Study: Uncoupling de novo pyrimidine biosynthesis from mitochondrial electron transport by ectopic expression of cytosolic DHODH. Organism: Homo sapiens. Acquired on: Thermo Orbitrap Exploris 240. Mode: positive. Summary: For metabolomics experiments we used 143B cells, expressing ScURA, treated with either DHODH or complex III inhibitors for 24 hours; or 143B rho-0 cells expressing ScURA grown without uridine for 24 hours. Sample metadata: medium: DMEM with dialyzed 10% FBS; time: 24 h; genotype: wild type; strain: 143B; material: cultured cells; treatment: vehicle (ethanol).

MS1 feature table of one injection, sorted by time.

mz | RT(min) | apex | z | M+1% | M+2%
776.802 | 8.29 | 3.9e5 | - | - | -
777.726 | 8.29 | 2.3e5 | - | - | -
357.009 | 8.29 | 1.6e5 | - | - | -
199.181 | 8.29 | 1.3e5 | - | - | -
489.115 | 8.29 | 1.3e5 | - | - | -
102.128 | 8.29 | 1.1e5 | - | - | -
87.044 | 8.29 | 9.7e4 | - | - | -
313.176 | 8.29 | 8.6e4 | - | - | -
490.177 | 8.30 | 5.6e5 | 1 | 24 | -
829.844 | 8.30 | 3.3e5 | - | - | -
840.533 | 8.30 | 2.2e5 | - | - | -
608.063 | 8.30 | 2.1e5 | - | - | -
843.286 | 8.30 | 1.7e5 | - | - | -
250.094 | 8.30 | 1.5e5 | - | - | -
361.154 | 8.30 | 1.4e5 | - | - | -
93.560 | 8.30 | 1.3e5 | - | - | -
336.140 | 8.30 | 1.3e5 | - | - | -
217.107 | 8.30 | 1.1e5 | - | - | -
777.495 | 8.32 | 8.5e5 | - | - | -
224.165 | 8.32 | 4.3e5 | - | - | -
298.097 | 8.32 | 4.1e5 | - | - | -
90.091 | 8.32 | 3.7e5 | - | - | -
837.198 | 8.32 | 3.6e5 | - | - | -
355.012 | 8.32 | 2.4e5 | - | - | -
652.053 | 8.32 | 1.8e5 | - | - | -
838.367 | 8.32 | 1.8e5 | - | - | -
310.113 | 8.32 | 1.6e5 | - | - | -
835.782 | 8.32 | 1.3e5 | 2 | 66 | -
93.513 | 8.32 | 1.0e5 | - | - | -
232.987 | 8.33 | 3.3e5 | - | - | -
315.080 | 8.33 | 2.4e5 | - | - | -
840.449 | 8.33 | 2.4e5 | - | - | -
838.283 | 8.33 | 2.0e5 | - | - | -
870.466 | 8.33 | 1.8e5 | - | - | -
344.127 | 8.33 | 1.7e5 | - | - | -
869.752 | 8.33 | 1.2e5 | - | - | -
359.007 | 8.33 | 9.7e4 | - | - | -
365.106 | 8.35 | 5.7e5 | - | - | -
842.453 | 8.35 | 3.6e5 | - | - | -
836.948 | 8.35 | 2.4e5 | - | - | -
